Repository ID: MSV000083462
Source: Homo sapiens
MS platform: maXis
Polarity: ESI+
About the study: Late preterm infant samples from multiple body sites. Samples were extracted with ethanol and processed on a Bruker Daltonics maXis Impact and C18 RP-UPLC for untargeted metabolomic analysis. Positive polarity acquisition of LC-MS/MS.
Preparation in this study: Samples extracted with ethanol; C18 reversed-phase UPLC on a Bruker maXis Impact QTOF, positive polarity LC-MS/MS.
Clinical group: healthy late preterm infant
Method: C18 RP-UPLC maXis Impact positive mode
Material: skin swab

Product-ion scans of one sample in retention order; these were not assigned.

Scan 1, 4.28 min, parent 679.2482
Ion m/z | 335.1823 | 337.1027 | 338.1045 | 339.1125 | 351.2142 | 363.1438 | 363.1754 | 365.1339 | 365.1865 | 366.1392 | 367.1406 | 367.2038
Intensity | 0.07 | 0.50 | 0.09 | 0.03 | 0.04 | 0.02 | 0.02 | 1.00 | 0.06 | 0.27 | 0.03 | 0.04

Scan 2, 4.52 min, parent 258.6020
Ion m/z | 77.0400 | 95.0503 | 105.0334 | 106.0375 | 133.0167 | 151.0272 | 160.9892 | 163.0749 | 164.0773 | 178.9996 | 191.0571 | 193.0175 | 197.0116 | 198.0143 | 211.0269 | 215.0221 | 216.0262 | 217.0238 | 229.0397 | 233.0331
Intensity | 0.04 | 0.04 | 1.00 | 0.10 | 0.04 | 0.04 | 0.11 | 0.45 | 0.06 | 0.27 | 0.03 | 0.03 | 0.43 | 0.04 | 0.05 | 0.69 | 0.06 | 0.02 | 0.03 | 0.05

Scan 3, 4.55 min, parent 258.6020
Ion m/z | 95.0491 | 105.0329 | 106.0358 | 115.0086 | 133.0173 | 160.9888 | 163.0745 | 164.0777 | 179.0008 | 180.0021 | 197.0112 | 198.0151 | 209.0688 | 211.0298 | 215.0214 | 216.0252 | 223.0853 | 229.0397 | 233.0342
Intensity | 0.04 | 1.00 | 0.06 | 0.03 | 0.02 | 0.07 | 0.38 | 0.07 | 0.16 | 0.02 | 0.35 | 0.05 | 0.02 | 0.03 | 0.54 | 0.05 | 0.02 | 0.02 | 0.02

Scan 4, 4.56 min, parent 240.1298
Ion m/z | 95.0488 | 105.0332 | 106.0362 | 163.0740 | 164.0774
Intensity | 0.05 | 1.00 | 0.10 | 0.22 | 0.03

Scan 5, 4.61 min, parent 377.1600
Ion m/z | 105.0329 | 106.0355 | 145.0687 | 149.0608 | 157.0521 | 160.9892 | 173.0489 | 179.0008 | 191.0580 | 197.0111 | 197.0818 | 198.0155 | 206.0869 | 209.0677 | 215.0209 | 216.0259 | 218.0699 | 233.0321 | 237.0404 | 255.0540 | 258.0995 | 259.1029 | 277.0746 | 295.0843 | 296.0867 | 313.0941 | 314.0972 | 319.0515
Intensity | 0.17 | 0.03 | 0.06 | 0.02 | 0.04 | 0.06 | 0.05 | 0.22 | 0.11 | 0.37 | 0.20 | 0.03 | 0.12 | 0.11 | 0.53 | 0.05 | 0.02 | 0.04 | 0.02 | 0.05 | 1.00 | 0.06 | 0.08 | 0.41 | 0.06 | 0.27 | 0.05 | 0.03

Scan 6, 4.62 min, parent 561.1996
Ion m/z | 125.0966 | 160.9870 | 163.0717 | 179.0013 | 197.0108 | 215.0216 | 216.0273 | 233.0304 | 237.0428 | 255.0550 | 261.1099 | 262.1095 | 277.0734 | 295.0837 | 296.0860 | 313.0942 | 314.1006 | 321.1676 | 323.0782 | 323.1416 | 323.1788 | 324.0812 | 325.0823 | 325.1599 | 341.0889 | 342.0919 | 343.0916 | 417.1176 | 457.1805 | 515.1864
Intensity | 0.03 | 0.04 | 0.02 | 0.11 | 0.21 | 0.32 | 0.03 | 0.02 | 0.03 | 0.07 | 0.15 | 0.06 | 0.05 | 0.39 | 0.04 | 0.54 | 0.07 | 0.05 | 1.00 | 0.02 | 0.05 | 0.19 | 0.02 | 0.03 | 0.84 | 0.13 | 0.03 | 0.03 | 0.02 | 0.04

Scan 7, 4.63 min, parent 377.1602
Ion m/z | 59.0514 | 105.0330 | 106.0371 | 131.0021 | 145.0700 | 147.1152 | 149.0607 | 154.0747 | 157.0512 | 160.9904 | 173.0473 | 179.0001 | 191.0590 | 197.0102 | 197.0828 | 198.0141 | 206.0868 | 209.0678 | 215.0211 | 216.0233 | 219.0138 | 233.0322 | 237.0430 | 249.0997 | 255.0561 | 258.0999 | 259.1047 | 260.1001 | 277.0691 | 295.0837 | 296.0889 | 313.0924 | 314.0982 | 319.0475 | 375.1783 | 375.2128
Intensity | 0.03 | 0.27 | 0.06 | 0.03 | 0.08 | 0.03 | 0.05 | 0.04 | 0.03 | 0.13 | 0.05 | 0.21 | 0.16 | 0.54 | 0.27 | 0.04 | 0.10 | 0.18 | 0.84 | 0.09 | 0.03 | 0.06 | 0.04 | 0.03 | 0.05 | 1.00 | 0.06 | 0.05 | 0.11 | 0.46 | 0.10 | 0.36 | 0.07 | 0.04 | 0.04 | 0.03

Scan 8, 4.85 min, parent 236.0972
Ion m/z | 105.0340 | 105.0667 | 121.0994 | 131.0001 | 149.0093 | 153.0214 | 163.0762 | 167.0248 | 171.0334 | 175.0266 | 181.0552 | 183.0308 | 189.0430 | 193.0373 | 201.0428 | 207.0543 | 209.0460 | 215.0574 | 219.0537 | 227.0568 | 228.0623
Intensity | 0.84 | 0.10 | 0.10 | 0.11 | 0.10 | 0.34 | 0.16 | 0.09 | 0.46 | 0.15 | 0.16 | 0.19 | 0.57 | 0.12 | 0.15 | 0.13 | 0.33 | 0.11 | 0.11 | 1.00 | 0.18

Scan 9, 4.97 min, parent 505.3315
Ion m/z | 149.0596 | 153.0882 | 155.1112 | 163.1121 | 167.1077 | 181.1202 | 191.1027 | 227.1256 | 228.1310 | 233.0791 | 245.1326 | 247.0854 | 263.0807 | 265.1450 | 267.1600 | 283.1540 | 285.1007 | 319.1536 | 453.2541 | 471.2617 | 472.2620 | 503.2224 | 503.2905 | 505.3304
Intensity | 0.03 | 0.05 | 0.03 | 0.03 | 0.04 | 0.06 | 0.07 | 0.22 | 0.06 | 0.11 | 0.11 | 0.03 | 0.03 | 0.04 | 0.05 | 0.08 | 0.03 | 0.04 | 0.04 | 0.08 | 0.03 | 0.06 | 0.12 | 1.00

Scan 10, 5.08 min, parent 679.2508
Ion m/z | 227.1276 | 337.1042 | 338.1077 | 351.2152 | 353.2231 | 365.1346 | 366.1380 | 367.1337 | 367.1804 | 367.2052 | 387.2054 | 677.3896
Intensity | 0.02 | 0.47 | 0.11 | 0.05 | 0.04 | 1.00 | 0.21 | 0.04 | 0.03 | 0.03 | 0.03 | 0.03

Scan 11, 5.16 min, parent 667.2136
Ion m/z | 335.1813 | 337.1034 | 338.1055 | 351.2116 | 353.0983 | 353.1931 | 353.2320 | 354.1013 | 355.1078 | 622.0256 | 665.3417
Intensity | 0.03 | 0.49 | 0.09 | 0.05 | 1.00 | 0.03 | 0.04 | 0.22 | 0.03 | 0.03 | 0.02

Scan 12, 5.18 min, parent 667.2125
Ion m/z | 197.0804 | 213.1155 | 227.1395 | 287.1679 | 335.1815 | 335.2140 | 337.1030 | 337.1946 | 338.1081 | 349.1900 | 351.2109 | 353.0980 | 353.2052 | 353.2237 | 354.0992 | 355.0968 | 369.1693 | 371.1739 | 387.2011 | 622.0350 | 664.3604 | 664.4047 | 665.3463 | 665.4064
Intensity | 0.02 | 0.02 | 0.03 | 0.03 | 0.05 | 0.03 | 0.54 | 0.04 | 0.13 | 0.02 | 0.06 | 1.00 | 0.05 | 0.06 | 0.18 | 0.05 | 0.03 | 0.02 | 0.03 | 0.03 | 0.03 | 0.02 | 0.06 | 0.03

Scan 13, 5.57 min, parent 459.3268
Ion m/z | 125.0958 | 133.1008 | 149.0586 | 149.0948 | 151.1056 | 371.2097 | 457.2456 | 457.2865 | 457.3167 | 459.3295
Intensity | 0.05 | 0.04 | 0.05 | 0.05 | 0.06 | 0.05 | 0.06 | 0.09 | 0.09 | 1.00

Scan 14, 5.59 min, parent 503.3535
Ion m/z | 261.0697 | 261.1096 | 263.0775 | 501.2835 | 501.3289 | 503.3539
Intensity | 0.04 | 0.08 | 0.06 | 0.12 | 0.15 | 1.00

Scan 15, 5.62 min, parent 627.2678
Ion m/z | 133.0868 | 149.0564 | 189.1113 | 213.1094 | 227.1256 | 245.0671 | 245.1338 | 249.0624 | 263.0769 | 283.1599 | 287.0737 | 301.0950 | 337.1088 | 369.1969 | 383.1416 | 401.1494 | 415.1600 | 437.2172 | 439.1616 | 439.2307 | 440.1654 | 453.1789 | 457.1728 | 458.1735 | 469.2411 | 471.1578 | 471.1915 | 472.1979 | 542.0146 | 624.0327 | 624.3015 | 624.3644 | 625.0429 | 625.2859 | 625.3226 | 627.2670
Intensity | 0.05 | 0.05 | 0.04 | 0.17 | 0.42 | 0.09 | 0.05 | 0.08 | 0.17 | 0.04 | 0.05 | 0.07 | 0.07 | 0.04 | 0.03 | 0.10 | 0.04 | 0.06 | 0.46 | 0.04 | 0.12 | 0.29 | 0.44 | 0.07 | 0.04 | 0.05 | 0.13 | 0.04 | 0.06 | 0.30 | 0.06 | 0.04 | 0.06 | 0.08 | 0.20 | 1.00

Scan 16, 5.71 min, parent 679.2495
Ion m/z | 227.1242 | 335.2157 | 337.1029 | 338.1080 | 363.2106 | 365.1360 | 366.1367 | 367.1327 | 367.2081 | 677.3256 | 677.4009 | 677.4337
Intensity | 0.03 | 0.03 | 0.52 | 0.13 | 0.03 | 1.00 | 0.21 | 0.04 | 0.04 | 0.05 | 0.03 | 0.04

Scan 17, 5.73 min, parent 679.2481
Ion m/z | 217.0464 | 335.2168 | 336.2189 | 337.1032 | 338.1070 | 339.1099 | 363.1711 | 363.2086 | 365.1344 | 366.1367 | 367.1457 | 367.2100 | 383.1758 | 677.3156 | 677.3637 | 677.3994 | 677.4366
Intensity | 0.03 | 0.04 | 0.02 | 0.52 | 0.10 | 0.02 | 0.04 | 0.02 | 1.00 | 0.20 | 0.03 | 0.03 | 0.02 | 0.03 | 0.04 | 0.03 | 0.05

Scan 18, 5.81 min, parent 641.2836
Ion m/z | 125.0969 | 163.0746 | 171.0993 | 189.1123 | 213.1104 | 227.0577 | 227.1269 | 228.1274 | 229.1314 | 245.0702 | 263.0803 | 264.0862 | 295.2241 | 301.0956 | 319.1032 | 335.2151 | 337.1032 | 337.2305 | 345.1748 | 397.1538 | 415.1646 | 415.2425 | 416.1645 | 453.1010 | 453.1797 | 454.1814 | 455.1906 | 469.2404 | 471.1889 | 472.1936 | 494.2031 | 638.3284 | 638.3573 | 639.3362 | 641.2835
Intensity | 0.02 | 0.02 | 0.02 | 0.03 | 0.03 | 0.02 | 0.59 | 0.07 | 0.03 | 0.12 | 0.24 | 0.03 | 0.02 | 0.11 | 0.03 | 0.02 | 0.04 | 0.02 | 0.02 | 0.06 | 0.11 | 0.02 | 0.04 | 0.02 | 0.89 | 0.18 | 0.06 | 0.02 | 0.42 | 0.12 | 0.02 | 0.03 | 0.04 | 0.09 | 1.00

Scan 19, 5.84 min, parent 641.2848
Ion m/z | 149.0596 | 171.0994 | 209.1124 | 227.1275 | 228.1293 | 245.0692 | 263.0792 | 277.0919 | 293.2095 | 301.0963 | 319.1135 | 331.1878 | 333.2052 | 335.2230 | 337.1049 | 369.1878 | 397.2080 | 415.1692 | 415.2300 | 416.1645 | 435.2282 | 451.2366 | 453.1778 | 453.2488 | 454.1765 | 455.1827 | 457.1729 | 471.1855 | 472.1930 | 638.3203 | 639.3335 | 641.2845
Intensity | 0.06 | 0.08 | 0.05 | 0.57 | 0.10 | 0.11 | 0.19 | 0.04 | 0.04 | 0.11 | 0.06 | 0.06 | 0.05 | 0.12 | 0.13 | 0.05 | 0.05 | 0.13 | 0.06 | 0.05 | 0.04 | 0.06 | 0.76 | 0.07 | 0.13 | 0.06 | 0.07 | 0.42 | 0.06 | 0.09 | 0.32 | 1.00

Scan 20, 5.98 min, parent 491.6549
Ion m/z | 105.0334 | 106.0370 | 149.0590 | 150.0624 | 179.0007 | 197.0115 | 215.0217 | 267.0532 | 273.0764 | 285.0634 | 334.0951 | 335.0980 | 336.0927 | 345.0637 | 371.0797 | 372.0837 | 389.0901 | 475.1058 | 476.1096
Intensity | 0.29 | 0.03 | 0.53 | 0.06 | 0.04 | 0.07 | 0.09 | 0.06 | 0.02 | 0.07 | 1.00 | 0.12 | 0.02 | 0.03 | 0.12 | 0.03 | 0.08 | 0.28 | 0.08

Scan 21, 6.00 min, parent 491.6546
Ion m/z | 105.0334 | 106.0369 | 149.0590 | 150.0622 | 179.0008 | 197.0113 | 215.0219 | 267.0529 | 273.0760 | 285.0635 | 334.0952 | 335.0980 | 336.0919 | 345.0633 | 371.0795 | 372.0831 | 389.0899 | 475.1063 | 476.1098
Intensity | 0.30 | 0.03 | 0.54 | 0.05 | 0.03 | 0.06 | 0.10 | 0.06 | 0.03 | 0.08 | 1.00 | 0.13 | 0.02 | 0.03 | 0.12 | 0.03 | 0.09 | 0.30 | 0.08

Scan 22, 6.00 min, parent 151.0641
Ion m/z | 77.0391 | 78.0426 | 95.0492 | 96.0521 | 105.0351 | 106.0380 | 149.0591
Intensity | 0.21 | 0.03 | 0.31 | 0.04 | 1.00 | 0.15 | 0.19

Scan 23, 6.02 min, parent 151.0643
Ion m/z | 77.0392 | 78.0426 | 95.0492 | 96.0528 | 105.0349 | 106.0379 | 149.0591
Intensity | 0.19 | 0.02 | 0.28 | 0.03 | 1.00 | 0.15 | 0.17

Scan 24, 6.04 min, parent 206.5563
Ion m/z | 77.0415 | 95.0491 | 105.0331 | 106.0371 | 117.0027 | 150.9867 | 160.9904 | 168.9941 | 179.0019 | 197.0112
Intensity | 0.09 | 0.25 | 0.95 | 0.17 | 0.11 | 0.17 | 0.30 | 0.12 | 0.71 | 1.00

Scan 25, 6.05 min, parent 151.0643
Ion m/z | 77.0394 | 95.0492 | 96.0525 | 105.0351 | 106.0380 | 149.0590
Intensity | 0.20 | 0.33 | 0.03 | 1.00 | 0.17 | 0.20

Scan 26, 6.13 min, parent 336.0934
Ion m/z | 77.0394 | 95.0485 | 105.0336 | 106.0374 | 149.0592 | 150.0620 | 151.0642 | 160.9903 | 179.0006 | 180.0038 | 197.0112 | 198.0146 | 215.0217 | 216.0244 | 223.0272 | 233.0329 | 267.0511 | 285.0622
Intensity | 0.03 | 0.05 | 1.00 | 0.12 | 0.99 | 0.18 | 0.06 | 0.12 | 0.29 | 0.03 | 0.49 | 0.04 | 0.84 | 0.06 | 0.02 | 0.06 | 0.09 | 0.12

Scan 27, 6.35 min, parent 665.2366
Ion m/z | 337.1042 | 338.1071 | 351.1198 | 352.1233 | 353.1273 | 371.2092
Intensity | 0.76 | 0.17 | 1.00 | 0.23 | 0.02 | 0.05

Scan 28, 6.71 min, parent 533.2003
Ion m/z | 105.0334 | 106.0365 | 149.0581 | 163.0747 | 164.0780 | 179.0011 | 197.0115 | 209.0646 | 215.0218 | 240.0916 | 249.0954 | 295.0845 | 301.1085 | 302.1108 | 313.0952 | 319.0482 | 341.0709 | 359.0811 | 362.1269 | 363.1303 | 364.1255 | 381.1002 | 382.1036 | 399.1116 | 400.1141 | 401.1172 | 503.1375 | 504.1414 | 505.1438 | 507.1303 | 521.1476 | 522.1511 | 523.1523
Intensity | 0.74 | 0.06 | 0.03 | 0.94 | 0.11 | 0.05 | 0.08 | 0.04 | 0.13 | 0.04 | 0.03 | 0.03 | 0.35 | 0.03 | 0.04 | 0.03 | 0.03 | 0.05 | 1.00 | 0.13 | 0.03 | 0.13 | 0.03 | 0.50 | 0.13 | 0.02 | 0.92 | 0.28 | 0.06 | 0.02 | 0.35 | 0.11 | 0.03

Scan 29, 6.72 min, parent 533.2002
Ion m/z | 105.0334 | 106.0371 | 149.0584 | 160.9906 | 163.0748 | 164.0782 | 179.0008 | 197.0116 | 209.0646 | 215.0222 | 240.0897 | 249.0939 | 295.0843 | 301.1081 | 302.1115 | 313.0953 | 319.0497 | 341.0698 | 359.0803 | 362.1269 | 363.1289 | 364.1244 | 381.1009 | 382.1051 | 399.1112 | 400.1146 | 401.1169 | 503.1377 | 504.1405 | 505.1445 | 507.1312 | 521.1481 | 522.1510 | 523.1536
Intensity | 0.90 | 0.07 | 0.05 | 0.03 | 1.00 | 0.13 | 0.06 | 0.10 | 0.04 | 0.17 | 0.05 | 0.04 | 0.04 | 0.35 | 0.03 | 0.04 | 0.04 | 0.04 | 0.05 | 0.92 | 0.12 | 0.02 | 0.18 | 0.04 | 0.62 | 0.14 | 0.02 | 1.00 | 0.29 | 0.07 | 0.02 | 0.34 | 0.11 | 0.03

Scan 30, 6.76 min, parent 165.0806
Ion m/z | 77.0393 | 78.0429 | 95.0491 | 96.0521 | 105.0352 | 106.0379 | 163.0746
Intensity | 0.19 | 0.02 | 0.31 | 0.03 | 1.00 | 0.16 | 0.02
